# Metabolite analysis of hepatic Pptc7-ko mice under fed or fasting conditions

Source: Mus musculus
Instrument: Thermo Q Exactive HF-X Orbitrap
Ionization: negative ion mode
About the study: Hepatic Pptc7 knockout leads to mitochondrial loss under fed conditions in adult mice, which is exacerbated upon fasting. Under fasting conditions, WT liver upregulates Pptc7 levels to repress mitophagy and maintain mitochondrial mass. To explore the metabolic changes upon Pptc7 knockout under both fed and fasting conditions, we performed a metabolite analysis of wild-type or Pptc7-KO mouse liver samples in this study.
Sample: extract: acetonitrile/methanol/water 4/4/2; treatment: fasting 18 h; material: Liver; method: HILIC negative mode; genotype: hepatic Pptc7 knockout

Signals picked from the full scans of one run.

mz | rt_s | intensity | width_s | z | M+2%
393.1721 | 29 | 4.2e6 | 2 | - | -
466.2854 | 29 | 3.9e6 | 3 | - | -
655.4216 | 29 | 3.4e6 | 3 | 1 | -
495.2783 | 29 | 2.5e6 | 3 | - | -
403.2648 | 29 | 1.9e6 | 2 | - | -
253.0892 | 29 | 1.5e6 | 3 | - | -
91.0211 | 29 | 1.4e6 | 4 | - | -
204.9808 | 29 | 1.2e6 | 4 | - | -
379.2156 | 29 | 1.1e6 | 3 | - | -
134.8641 | 29 | 1.1e6 | 4 | - | -
287.9944 | 29 | 1.0e6 | 6 | - | -
217.8780 | 29 | 9.9e5 | 5 | - | -
388.1558 | 29 | 4.7e6 | 2 | - | -
188.1109 | 29 | 4.2e6 | 3 | - | -
497.2948 | 29 | 3.5e6 | 3 | - | -
309.1535 | 29 | 3.5e6 | 2 | - | -
397.2054 | 29 | 3.4e6 | 4 | 1 | -
374.7234 | 29 | 3.4e6 | 2 | - | -
281.1426 | 29 | 2.9e6 | 3 | - | -
499.3105 | 29 | 2.3e6 | 3 | - | -
489.2782 | 29 | 2.3e6 | 3 | - | -
298.0954 | 29 | 1.7e6 | 4 | - | -
392.9052 | 29 | 1.2e6 | 2 | - | -
220.0833 | 30 | 4.9e6 | 2 | - | -
221.1545 | 30 | 4.0e6 | 2 | - | -
295.1157 | 30 | 3.8e6 | 2 | - | -
370.8692 | 30 | 3.1e6 | 2 | - | -
358.2126 | 30 | 3.1e6 | 2 | - | -
255.0705 | 30 | 2.2e6 | 2 | - | -
420.2496 | 30 | 2.2e6 | 4 | - | -
289.1782 | 30 | 2.2e6 | 2 | - | -
543.2971 | 30 | 1.8e6 | 2 | - | -
367.2850 | 30 | 1.8e6 | 2 | - | -
240.0590 | 30 | 1.3e6 | 3 | - | -
430.8351 | 30 | 1.3e6 | 2 | - | -
183.0045 | 30 | 1.1e6 | 2 | - | -
412.2185 | 30 | 4.6e6 | 2 | - | -
173.9569 | 30 | 4.5e6 | 2 | - | -
174.9541 | 30 | 2.9e6 | 2 | - | -
333.9885 | 30 | 2.9e6 | 2 | - | -
336.9101 | 30 | 2.7e6 | 2 | - | -
414.8875 | 30 | 2.4e6 | 2 | - | -
167.9741 | 30 | 2.3e6 | 2 | - | -
241.0547 | 30 | 1.8e6 | 2 | - | -
158.9384 | 30 | 1.5e6 | 33 | - | -
733.4431 | 30 | 1.4e6 | 2 | - | -
511.2739 | 30 | 1.3e6 | 3 | - | -
237.0801 | 30 | 1.2e6 | 3 | - | -
383.2205 | 31 | 5.0e6 | 2 | - | -
107.0493 | 31 | 4.4e6 | 4 | - | -
365.2468 | 31 | 4.1e6 | 3 | - | -
414.2324 | 31 | 2.6e6 | 2 | - | -
442.2270 | 31 | 1.9e6 | 4 | - | -
188.0059 | 31 | 1.2e6 | 3 | - | -
630.4855 | 31 | 4.1e6 | 3 | - | -
365.2675 | 31 | 4.0e6 | 3 | - | -
361.2364 | 31 | 3.7e6 | 3 | - | -
195.1385 | 31 | 3.7e6 | 2 | - | -
302.8902 | 31 | 3.4e6 | 2 | - | -
377.0914 | 31 | 2.9e6 | 3 | - | -
399.2207 | 31 | 2.8e6 | 4 | - | -
297.2800 | 31 | 2.7e6 | 2 | - | -
114.9353 | 31 | 1.8e6 | 6 | - | -
431.3145 | 31 | 9.2e5 | 3 | - | -
375.2211 | 32 | 3.5e6 | 2 | - | -
629.4552 | 32 | 3.1e6 | 2 | - | -
79.9563 | 32 | 2.5e6 | 6 | - | -
346.2056 | 32 | 2.5e6 | 2 | - | -
317.2124 | 32 | 2.3e6 | 3 | - | -
451.1711 | 32 | 2.2e6 | 2 | - | -
513.2891 | 32 | 2.0e6 | 3 | - | -
379.2524 | 32 | 1.8e6 | 3 | - | -
458.2380 | 32 | 1.6e6 | 3 | - | -
203.0016 | 32 | 1.1e6 | 5 | - | -
406.2062 | 32 | 4.5e6 | 2 | - | -
93.0336 | 32 | 2.8e6 | 4 | - | -
395.2918 | 32 | 2.0e6 | 5 | - | -
559.4733 | 32 | 1.6e6 | 3 | - | -
113.2788 | 33 | 4.1e6 | 4 | - | -
337.2364 | 33 | 4.1e6 | 4 | - | -
112.6906 | 33 | 4.0e6 | 3 | - | -
247.1704 | 33 | 2.7e6 | 2 | - | -
315.1968 | 33 | 2.6e6 | 2 | - | -
220.1011 | 33 | 1.8e6 | 3 | - | -
447.3085 | 33 | 1.8e6 | 4 | - | -
271.9848 | 33 | 1.2e6 | 4 | - | -
197.1543 | 33 | 5.1e6 | 3 | - | -
299.2593 | 33 | 4.6e6 | 2 | - | -
295.2280 | 33 | 4.2e6 | 4 | - | -
152.9772 | 33 | 3.3e6 | 2 | - | -
112.6271 | 33 | 2.8e6 | 3 | - | -
557.4578 | 33 | 2.6e6 | 3 | - | -
171.1384 | 33 | 2.4e6 | 2 | - | -
330.9637 | 33 | 1.1e6 | 5 | - | -
395.2440 | 34 | 4.7e6 | 4 | - | -
330.1381 | 34 | 4.3e6 | 2 | - | -
112.4322 | 34 | 2.5e6 | 4 | - | -
113.5419 | 34 | 1.8e6 | 3 | - | -
169.1228 | 34 | 1.8e6 | 2 | - | -
212.0055 | 34 | 1.7e6 | 3 | - | -
334.1883 | 34 | 4.6e6 | 3 | - | -
278.1430 | 34 | 4.0e6 | 3 | - | -
143.1070 | 34 | 3.1e6 | 2 | - | -
370.1695 | 34 | 2.9e6 | 2 | - | -
529.2840 | 34 | 2.5e6 | 3 | - | -
448.2164 | 34 | 2.4e6 | 3 | - | -
237.1497 | 34 | 8.7e5 | 3 | - | -
257.1758 | 35 | 5.1e6 | 2 | - | -
213.1494 | 35 | 4.9e6 | 2 | - | -
269.2122 | 35 | 4.5e6 | 3 | 1 | -
371.2078 | 35 | 4.0e6 | 2 | - | -
274.2026 | 35 | 3.9e6 | 2 | - | -
243.1964 | 35 | 3.4e6 | 2 | - | -
267.1967 | 35 | 3.3e6 | 2 | - | -
254.1763 | 35 | 3.3e6 | 2 | - | -
185.1179 | 35 | 3.0e6 | 2 | - | -
215.1650 | 35 | 3.0e6 | 2 | - | -
187.1335 | 35 | 2.9e6 | 2 | - | -
243.1026 | 35 | 2.6e6 | 2 | - | -
236.1052 | 35 | 2.5e6 | 2 | - | -
371.2442 | 35 | 2.4e6 | 2 | - | -
255.1595 | 35 | 2.3e6 | 4 | - | -
171.1021 | 35 | 2.3e6 | 3 | - | -
253.1810 | 35 | 2.1e6 | 2 | - | -
455.2655 | 35 | 2.0e6 | 2 | - | -
373.2598 | 35 | 2.0e6 | 2 | - | -
313.2385 | 35 | 1.9e6 | 2 | - | -
407.1688 | 35 | 1.8e6 | 2 | - | -
293.2125 | 35 | 1.7e6 | 3 | - | -
390.1781 | 35 | 1.6e6 | 2 | - | -
173.1177 | 35 | 1.6e6 | 2 | - | -
225.1494 | 35 | 1.4e6 | 3 | - | -
269.1762 | 35 | 1.3e6 | 2 | - | -
211.1338 | 35 | 1.1e6 | 2 | - | -
326.1423 | 35 | 7.9e5 | 4 | - | -
596.2887 | 35 | 4.2e6 | 2 | 1 | -
357.2218 | 35 | 3.4e6 | 2 | - | -
123.9012 | 35 | 2.5e6 | 9 | - | -
392.1866 | 35 | 2.2e6 | 2 | - | -
198.1132 | 35 | 1.0e6 | 2 | - | -
343.2061 | 35 | 1.0e6 | 2 | - | -
74.0237 | 35 | 6.3e5 | 5 | - | -
415.2339 | 35 | 6.2e5 | 2 | - | -
315.1748 | 36 | 3.6e6 | 14 | 1 | -
599.3206 | 36 | 1.8e6 | 2 | - | -
443.1834 | 36 | 1.6e6 | 3 | - | -
201.0251 | 36 | 1.3e6 | 4 | - | -
88.0394 | 36 | 7.2e5 | 7 | - | -
101.0012 | 36 | 2.3e6 | 8 | - | -
217.0028 | 36 | 2.1e6 | 4 | - | -
411.1274 | 36 | 1.7e6 | 3 | 1 | -
166.9931 | 36 | 1.5e6 | 3 | - | -
128.0345 | 36 | 1.4e6 | 9 | - | -
276.9918 | 36 | 1.1e6 | 4 | - | -
235.9736 | 36 | 9.2e5 | 4 | - | -
186.1131 | 36 | 8.2e5 | 5 | - | -
488.2381 | 37 | 4.0e6 | 4 | 1 | -
124.0008 | 37 | 3.8e6 | 5 | - | -
73.0285 | 37 | 1.6e6 | 8 | - | -
146.9077 | 37 | 1.4e6 | 3 | - | -
127.0005 | 37 | 1.1e6 | 4 | - | -
201.9180 | 37 | 9.4e5 | 3 | - | -
223.0198 | 37 | 4.3e6 | 5 | 1 | -
286.9509 | 37 | 9.4e5 | 7 | - | -
148.9058 | 37 | 6.0e5 | 3 | - | -
788.5248 | 38 | 4.1e6 | 6 | 1 | -
411.1937 | 38 | 4.0e6 | 7 | 1 | -
337.2363 | 38 | 3.9e6 | 4 | 1 | -
844.5110 | 38 | 1.9e6 | 5 | 1 | 26
305.0232 | 38 | 1.9e6 | 6 | - | -
414.1683 | 38 | 1.9e6 | 5 | - | -
351.1725 | 38 | 1.5e6 | 8 | 1 | -
811.5336 | 38 | 1.5e6 | 4 | 1 | -
782.4992 | 38 | 1.1e6 | 4 | - | -
807.5021 | 38 | 8.4e5 | 6 | 1 | -
365.2674 | 38 | 8.3e5 | 14 | - | -
358.9464 | 38 | 8.3e5 | 3 | - | -
116.9716 | 38 | 8.2e5 | 8 | - | -
409.2365 | 38 | 6.5e5 | 7 | - | -
387.0266 | 38 | 6.2e5 | 5 | - | -
786.5081 | 38 | 5.7e5 | 6 | - | -
493.1973 | 38 | 5.6e5 | 5 | - | -
235.9535 | 39 | 2.4e6 | 10 | - | -
714.5091 | 39 | 2.2e6 | 13 | 1 | 17
740.5234 | 39 | 2.0e6 | 7 | - | -
351.2197 | 39 | 1.7e6 | 16 | - | -
742.5396 | 39 | 1.1e6 | 5 | 1 | -
333.1112 | 39 | 9.6e5 | 5 | - | -
736.4914 | 39 | 8.5e5 | 5 | 1 | -
760.4930 | 39 | 8.1e5 | 6 | - | -
108.9953 | 39 | 7.5e5 | 6 | - | -
856.5111 | 39 | 7.3e5 | 3 | - | -
832.5134 | 39 | 7.2e5 | 4 | - | -
836.5379 | 39 | 6.4e5 | 4 | - | -
169.0168 | 39 | 3.9e6 | 6 | - | -
790.5392 | 39 | 2.9e6 | 6 | 1 | 16
94.9797 | 39 | 2.5e6 | 6 | - | -
208.9343 | 39 | 2.1e6 | 14 | - | -
186.9731 | 39 | 1.4e6 | 5 | - | -
857.5181 | 39 | 9.6e5 | 7 | - | -
